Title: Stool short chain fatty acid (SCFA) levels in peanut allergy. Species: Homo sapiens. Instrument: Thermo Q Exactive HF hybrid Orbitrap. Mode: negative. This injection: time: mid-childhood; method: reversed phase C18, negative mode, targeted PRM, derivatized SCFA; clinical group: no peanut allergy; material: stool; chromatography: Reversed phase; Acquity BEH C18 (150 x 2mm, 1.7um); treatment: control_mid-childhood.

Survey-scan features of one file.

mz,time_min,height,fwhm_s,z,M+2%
272.9448,5.39,6.1e3,4,-,-
469.1198,5.39,5.9e3,2,-,-
401.1322,5.39,2.1e4,5,-,-
290.0537,5.39,1.5e4,3,-,-
264.8728,5.39,5.4e3,7,-,-
196.9467,5.40,1.1e4,33,-,-
360.9750,5.40,6.9e3,12,-,-
324.9088,5.40,6.4e3,2,-,-
197.8896,5.40,5.2e3,5,-,-
235.8615,5.40,1.7e4,6,-,-
204.9367,5.40,7.4e3,6,-,-
257.8195,5.40,6.4e3,3,-,-
183.9127,5.40,6.2e3,7,-,-
226.9008,5.40,5.5e3,5,-,-
166.0137,5.40,5.4e3,3,-,-
174.9141,5.41,2.3e4,5,-,-
326.1000,5.41,8.6e3,3,-,-
155.0706,5.41,7.3e3,13,-,-
363.8895,5.41,5.9e3,3,-,-
483.8549,5.41,6.0e3,3,-,-
223.0474,5.42,3.2e4,3,-,-
207.0120,5.42,8.8e3,3,-,-
291.0353,5.42,7.6e3,3,-,-
199.8993,5.42,1.4e4,3,-,-
294.1102,5.42,1.2e4,3,-,-
168.9056,5.42,9.3e3,4,-,-
228.9637,5.42,6.9e3,27,-,-
254.9419,5.42,6.5e3,8,-,-
354.8964,5.42,6.0e3,2,-,-
340.1156,5.42,5.2e3,2,-,-
324.9432,5.44,8.0e3,36,-,-
179.9808,5.44,5.4e3,2,-,-
207.9844,5.44,7.8e3,8,-,-
168.9197,5.44,5.3e3,9,-,-
288.9016,5.45,6.8e3,15,-,-
324.9087,5.45,5.8e3,3,-,-
207.0510,5.45,5.7e3,10,-,-
395.9093,5.45,1.3e4,44,-,-
344.9797,5.45,5.4e3,7,-,-
406.0489,5.45,8.7e3,4,-,-
434.8745,5.45,6.7e3,3,-,-
356.9416,5.45,6.5e3,9,-,-
243.0108,5.45,6.0e3,6,-,-
376.9045,5.45,5.4e3,8,-,-
356.0743,5.46,2.2e4,3,-,-
328.0324,5.46,1.0e4,3,-,-
187.9341,5.46,8.8e3,25,-,-
309.0459,5.46,8.3e3,3,-,-
348.9333,5.46,8.0e3,4,-,-
294.0849,5.46,7.4e3,3,-,-
163.0394,5.46,6.8e3,2,-,-
386.0432,5.46,6.7e3,2,-,-
226.8995,5.46,6.0e3,6,-,-
323.9645,5.47,3.0e4,4,-,-
303.9944,5.47,1.8e4,3,-,-
305.9924,5.47,1.7e4,3,-,-
366.9954,5.47,1.1e4,3,-,-
461.0207,5.47,1.0e4,2,-,-
314.0381,5.47,9.8e3,2,-,-
327.9889,5.47,8.7e3,2,-,-
350.9302,5.47,7.0e3,2,-,-
343.9973,5.47,6.8e3,2,-,-
288.0610,5.47,5.5e3,3,-,-
196.9434,5.47,5.5e3,7,-,-
322.0357,5.47,2.7e4,3,-,-
323.9931,5.47,2.6e4,3,-,-
404.9677,5.47,1.6e4,3,-,-
498.9494,5.47,1.0e4,3,-,-
370.0675,5.47,8.8e3,1,-,-
426.9495,5.47,8.4e3,3,-,-
334.8810,5.47,8.3e3,3,-,-
428.0309,5.47,7.9e3,3,-,-
485.1204,5.48,2.7e4,2,-,-
358.9622,5.48,2.2e4,3,-,-
325.9935,5.48,1.6e4,3,-,-
284.0240,5.48,1.5e4,3,-,-
464.9789,5.48,1.5e4,4,-,-
322.0451,5.48,1.3e4,3,-,-
364.9963,5.48,9.7e3,3,-,-
487.1175,5.48,9.2e3,2,-,-
382.0258,5.48,8.6e3,2,-,-
396.0201,5.48,8.5e3,3,-,-
300.9197,5.48,7.7e3,28,-,-
406.9647,5.48,7.4e3,2,-,-
412.1637,5.48,6.5e3,1,-,-
490.0019,5.48,6.1e3,1,-,-
422.0140,5.48,2.0e4,3,-,-
369.9992,5.48,1.7e4,3,-,-
199.8990,5.48,1.6e4,3,-,-
418.9736,5.48,1.2e4,2,-,-
270.0708,5.48,1.1e4,2,-,-
293.0527,5.48,6.9e3,2,-,-
322.9566,5.49,2.5e4,4,-,-
174.9960,5.49,2.3e4,2,-,-
235.9895,5.49,1.6e4,2,-,-
226.0681,5.49,1.3e4,3,-,-
361.1090,5.49,1.2e4,4,-,-
391.9809,5.49,1.1e4,3,-,-
350.0767,5.49,1.0e4,2,-,-
350.0144,5.49,9.7e3,3,-,-
332.0010,5.49,9.1e3,4,-,-
396.9357,5.49,8.0e3,4,-,-
303.9503,5.49,7.1e3,1,-,-
208.0728,5.49,6.1e3,2,-,-
325.9621,5.49,6.0e3,3,-,-
166.9261,5.49,3.2e4,3,-,-
180.0831,5.49,1.9e4,3,-,-
206.0569,5.49,1.8e4,3,-,-
314.1000,5.49,1.7e4,3,-,-
204.9367,5.49,7.3e3,12,-,-
313.9645,5.49,5.6e3,3,-,-
394.9389,5.49,1.3e4,4,-,-
310.8582,5.49,5.7e3,3,-,-
428.0930,5.50,1.4e4,3,-,-
294.8856,5.50,1.2e4,10,-,-
343.8941,5.50,1.1e4,66,-,-
398.8871,5.50,6.1e3,3,-,-
178.9937,5.50,7.6e3,10,-,-
326.8550,5.50,7.3e3,5,-,-
164.9986,5.50,6.7e3,2,-,-
237.9562,5.50,6.2e3,5,-,-
183.9126,5.50,5.8e3,2,-,-
235.8622,5.51,1.7e4,7,-,-
219.9312,5.51,1.4e4,5,-,-
366.1724,5.51,1.2e4,3,-,-
177.9518,5.51,7.1e3,3,-,-
391.8887,5.51,6.2e3,2,-,-
277.9365,5.51,5.8e3,4,-,-
187.8732,5.51,5.6e3,10,-,-
174.9146,5.51,2.5e4,6,-,-
249.0323,5.51,9.6e3,7,-,-
282.8802,5.51,8.7e3,5,-,-
400.9100,5.51,7.8e3,5,-,-
230.7664,5.51,7.3e3,7,-,-
228.9941,5.51,7.3e3,3,-,-
226.0469,5.51,7.1e3,7,-,-
242.8762,5.51,6.8e3,15,-,-
195.0639,5.51,6.7e3,2,-,-
475.8605,5.51,6.4e3,2,-,-
366.9313,5.51,6.2e3,3,-,-
185.0427,5.51,5.4e3,2,-,-
240.9032,5.51,5.2e3,2,-,-
350.9244,5.52,1.1e4,23,-,-
187.8884,5.52,5.9e3,5,-,-
193.9319,5.52,5.6e3,2,-,-
324.9644,5.52,2.4e4,7,-,-
252.9037,5.52,7.9e3,13,-,-
369.9225,5.52,7.6e3,7,-,-
198.9223,5.52,7.2e3,9,-,-
316.8968,5.52,7.0e3,1,-,-
284.9324,5.52,5.9e3,4,-,-
489.8720,5.52,5.8e3,2,-,-
374.9072,5.53,1.7e4,74,-,-
209.8336,5.53,7.5e3,10,-,-
163.0394,5.53,5.5e3,9,-,-
306.9039,5.53,1.5e4,7,-,-
264.0742,5.53,1.3e4,7,-,-
392.9522,5.53,1.9e4,9,-,-
244.0407,5.53,1.5e4,7,-,-
316.9328,5.53,1.0e4,6,-,-
267.8484,5.53,6.1e3,4,-,-
325.9069,5.54,6.1e3,6,-,-
356.9414,5.54,6.1e3,9,-,-
249.9050,5.54,6.0e3,2,-,-
441.8933,5.54,5.6e3,3,-,-
278.9303,5.54,2.2e4,7,-,-
396.8825,5.54,6.9e3,6,-,-
227.9668,5.54,6.6e3,3,-,-
222.9062,5.54,5.4e3,5,-,-
277.9404,5.55,3.3e4,6,-,-
178.0254,5.55,2.1e4,7,-,-
279.9381,5.55,1.9e4,6,-,-
199.8992,5.55,1.5e4,5,-,-
181.0159,5.55,1.2e4,9,-,-
365.8899,5.55,1.1e4,10,-,-
301.0311,5.55,7.9e3,8,-,-
159.8861,5.55,7.0e3,12,-,-
289.8906,5.55,5.3e3,7,-,-
314.9357,5.55,3.3e4,6,-,-
276.9325,5.55,3.2e4,7,-,-
174.9969,5.55,2.4e4,6,-,-
235.9906,5.55,1.7e4,10,-,-
316.0169,5.55,9.4e3,7,-,-
207.9843,5.55,8.1e3,9,-,-
192.9707,5.55,6.8e3,10,-,-
259.9680,5.55,5.9e3,4,-,-
284.9548,5.56,6.2e3,9,-,-
190.9750,5.56,5.4e3,6,-,-
366.8703,5.56,5.2e3,2,-,-
168.9055,5.56,9.6e3,11,-,-
384.8755,5.56,7.5e3,4,-,-
189.0165,5.56,6.5e3,4,-,-
280.9278,5.56,6.3e3,4,-,-
164.9987,5.56,6.3e3,7,-,-
196.9435,5.56,6.0e3,5,-,-
186.9335,5.56,5.7e3,7,-,-
305.8612,5.56,5.7e3,2,-,-
304.9070,5.57,2.4e4,6,-,-
267.8872,5.57,7.1e3,10,-,-
392.7813,5.57,6.2e3,3,-,-
222.0884,5.57,5.7e3,4,-,-
156.9151,5.57,5.6e3,3,-,-
263.8897,5.57,5.4e3,4,-,-
342.0324,5.57,1.2e4,3,-,-
279.1103,5.57,7.1e3,2,-,-
155.0706,5.57,5.4e3,7,-,-
238.0834,5.57,2.1e4,5,-,-
388.0383,5.57,1.1e4,5,-,-
172.8674,5.57,8.7e3,10,-,-
310.0219,5.57,7.7e3,5,-,-
222.8859,5.57,5.8e3,7,-,-
363.8892,5.57,5.3e3,5,-,-
410.8130,5.57,5.3e3,4,-,-
253.0600,5.57,5.2e3,2,-,-
174.9136,5.58,2.1e4,3,-,-
179.9971,5.58,1.8e4,3,-,-
428.0931,5.58,1.5e4,2,-,-
382.0213,5.58,1.1e4,3,-,-
234.1582,5.58,7.9e3,9,-,-
188.9488,5.58,5.4e3,6,-,-
160.8414,5.59,1.2e4,10,-,-
350.0767,5.59,1.1e4,4,-,-
377.0958,5.59,6.4e3,2,-,-
173.1179,5.59,6.4e3,4,-,-
298.8748,5.59,5.4e3,4,-,-
281.8553,5.59,5.2e3,6,-,-
276.9226,5.59,8.1e3,10,-,-
321.0539,5.60,8.0e3,4,-,-
232.7641,5.60,7.5e3,9,-,-
261.8927,5.60,6.7e3,10,-,-
226.9005,5.60,5.8e3,6,-,-
199.8991,5.61,1.2e4,3,-,-
202.9607,5.61,6.9e3,5,-,-
214.9485,5.61,5.4e3,2,-,-
245.1607,5.61,5.3e3,4,-,-
174.9154,5.61,1.7e4,3,-,-
162.8384,5.61,1.1e4,10,-,-
180.9303,5.61,9.9e3,4,-,-
303.9503,5.61,6.6e3,1,-,-
228.9635,5.61,6.5e3,4,-,-
234.7616,5.61,5.2e3,4,-,-
271.9023,5.62,7.1e3,25,-,-
228.9942,5.62,6.3e3,6,-,-
489.8302,5.62,6.2e3,6,-,-
243.0107,5.62,5.9e3,4,-,-
194.9664,5.62,5.8e3,4,-,-
318.9527,5.62,5.6e3,3,-,-
156.9151,5.62,5.4e3,1,-,-
377.8446,5.62,5.3e3,4,-,-
174.9965,5.62,2.3e4,6,-,-
213.1040,5.62,6.6e3,12,-,-
360.0958,5.62,6.4e3,1,-,-
458.8626,5.62,6.0e3,3,-,-
155.0342,5.62,5.7e3,3,-,-
199.8987,5.63,9.9e3,2,-,-
168.0021,5.63,9.0e3,12,-,-
263.8897,5.63,6.2e3,3,-,-
283.9297,5.63,5.7e3,3,-,-
317.8926,5.63,5.1e3,3,-,-
329.1373,5.63,2.9e4,3,1,-
392.1334,5.63,1.1e4,2,-,-
324.9430,5.63,6.8e3,11,-,-
375.1429,5.64,2.0e4,3,-,-
169.0864,5.64,6.9e3,12,-,-
334.8811,5.64,6.3e3,3,-,-
316.8968,5.64,6.0e3,4,-,-
287.9131,5.64,5.4e3,10,-,-
168.9233,5.64,1.8e4,64,-,-
180.8123,5.64,9.6e3,15,-,-
339.9119,5.64,9.0e3,7,-,-
193.9319,5.64,5.7e3,2,-,-
215.0097,5.65,3.3e4,2,-,-
346.1163,5.65,1.7e4,3,-,-
383.0966,5.65,9.2e3,3,-,-
228.9030,5.65,7.7e3,29,-,-
268.0945,5.65,5.5e3,2,-,-
278.9714,5.65,5.3e3,5,-,-
308.9168,5.65,1.3e4,65,-,-
356.0778,5.65,1.2e4,2,-,-
189.0165,5.65,6.2e3,2,-,-
174.9142,5.66,2.2e4,3,-,-
366.1061,5.66,1.5e4,3,-,-
320.1005,5.66,7.9e3,2,-,-
282.8802,5.66,6.8e3,3,-,-
250.8844,5.66,5.4e3,2,-,-
438.8747,5.66,6.4e3,6,-,-
288.9150,5.66,5.7e3,1,-,-
354.8966,5.67,6.9e3,7,-,-
154.9275,5.67,6.6e3,2,-,-
183.0657,5.68,1.4e4,2,-,-
250.9650,5.68,1.2e4,9,-,-
171.0194,5.68,8.1e3,2,-,-
222.9617,5.68,8.1e3,12,-,-
237.8977,5.68,8.0e3,20,-,-
483.8551,5.68,6.3e3,2,-,-
182.8995,5.68,8.1e3,11,-,-
305.8611,5.68,8.0e3,2,-,-
366.9312,5.68,7.8e3,8,-,-
172.9408,5.69,3.0e4,165,-,-
180.9297,5.69,1.2e4,1,-,-
385.9397,5.69,7.3e3,13,-,-
207.9849,5.69,8.4e3,3,-,-
488.8952,5.69,6.6e3,5,-,-
327.8975,5.70,8.7e3,14,-,-
402.8995,5.70,8.3e3,65,-,-
392.8470,5.70,7.8e3,13,-,-
344.9796,5.70,7.5e3,9,-,-
250.8877,5.70,1.2e4,2,-,-
210.9369,5.70,1.1e4,2,-,-
182.9457,5.70,1.1e4,3,-,-
348.8598,5.70,8.8e3,13,-,-
295.9647,5.71,3.3e4,8,-,-
336.8592,5.71,1.5e4,2,-,-
174.0015,5.71,1.1e4,3,-,-
372.9968,5.71,8.4e3,2,-,-
323.9384,5.71,2.7e4,7,-,-
246.9654,5.71,2.5e4,14,-,-
176.8168,5.71,2.5e4,93,-,-
471.9571,5.71,1.9e4,4,-,-
347.9554,5.71,1.5e4,2,-,-
288.1116,5.71,1.2e4,2,-,-
334.9119,5.71,2.7e4,107,-,-
233.1158,5.71,2.0e4,7,-,-
288.9538,5.71,1.8e4,9,-,-
155.0307,5.71,9.3e3,9,-,-
301.1239,5.72,1.9e4,2,-,-
333.0515,5.72,1.9e4,4,-,-
316.8878,5.72,1.8e4,6,-,-
275.9815,5.72,1.3e4,2,-,-
235.0568,5.73,2.9e4,4,-,-
448.0715,5.73,2.8e4,5,-,-
295.0531,5.73,2.4e4,5,-,-
333.9672,5.73,2.4e4,6,-,-
338.0046,5.73,2.2e4,5,-,-
244.9480,5.73,2.2e4,8,-,-
294.9538,5.73,2.0e4,4,-,-
373.9058,5.73,1.4e4,8,-,-
180.9293,5.73,1.3e4,9,-,-
329.1553,5.73,1.3e4,2,-,-
273.0926,5.73,3.0e4,4,-,-
343.0070,5.73,2.9e4,6,-,-
295.9827,5.73,2.3e4,6,-,-
282.9369,5.73,2.1e4,222,-,-
261.0692,5.73,1.9e4,3,-,-
318.9224,5.73,1.8e4,9,-,-
196.3432,5.73,1.7e4,3,-,-
160.8921,5.73,1.2e4,3,-,-
153.0631,5.74,3.3e4,5,-,-
296.9726,5.74,3.2e4,6,-,-
277.0026,5.74,3.1e4,6,-,-
248.9002,5.74,3.1e4,11,-,-
407.9914,5.74,2.6e4,5,-,-
150.0189,5.74,2.4e4,5,-,-
379.9226,5.74,2.0e4,6,-,-
235.8618,5.74,1.9e4,10,-,-
179.0648,5.74,1.9e4,5,-,-
300.9970,5.74,1.7e4,4,-,-
450.0721,5.74,1.7e4,4,-,-
429.1213,5.74,1.5e4,6,-,-
336.9847,5.74,1.3e4,2,-,-
282.0736,5.74,3.1e4,11,-,-
311.9349,5.74,3.1e4,6,-,-
171.0657,5.74,3.0e4,61,-,-
241.0662,5.74,2.5e4,6,-,-
399.9579,5.74,2.4e4,5,-,-
340.0035,5.74,2.1e4,6,-,-
291.9562,5.74,2.0e4,7,-,-
433.1338,5.74,3.3e4,5,-,-
232.0464,5.74,3.3e4,5,-,-
290.9484,5.74,3.0e4,8,-,-
445.0528,5.74,2.8e4,6,-,-
174.9142,5.74,2.7e4,10,-,-
401.1322,5.74,2.6e4,8,-,-
236.0470,5.74,2.4e4,2,-,-
432.1400,5.74,2.3e4,5,-,-
277.0947,5.74,2.2e4,2,-,-
293.9538,5.74,1.7e4,2,-,-
197.8118,5.74,1.7e4,5,-,-
292.0251,5.74,1.7e4,6,-,-
262.0762,5.74,1.6e4,5,-,-
360.1322,5.75,2.9e4,3,-,-
278.0899,5.75,2.6e4,7,-,-
425.0993,5.75,2.5e4,6,-,-
474.9554,5.75,2.4e4,6,-,-
428.1092,5.75,1.9e4,5,-,-
420.9076,5.75,1.7e4,8,-,-
304.1432,5.75,1.7e4,3,-,-
204.9665,5.75,1.7e4,8,-,-
277.8771,5.75,1.7e4,7,-,-
273.9839,5.75,1.6e4,6,-,-
170.9849,5.76,3.1e4,86,-,-
430.1149,5.76,2.9e4,6,-,-
173.0814,5.76,2.7e4,61,-,-
293.9825,5.76,2.3e4,5,-,-
176.0460,5.76,2.1e4,6,-,-
196.3435,5.76,1.7e4,2,-,-
250.9651,5.76,1.7e4,4,-,-
231.0310,5.76,1.7e4,4,-,-
350.9243,5.76,1.7e4,4,-,-
172.9820,5.76,1.4e4,3,-,-
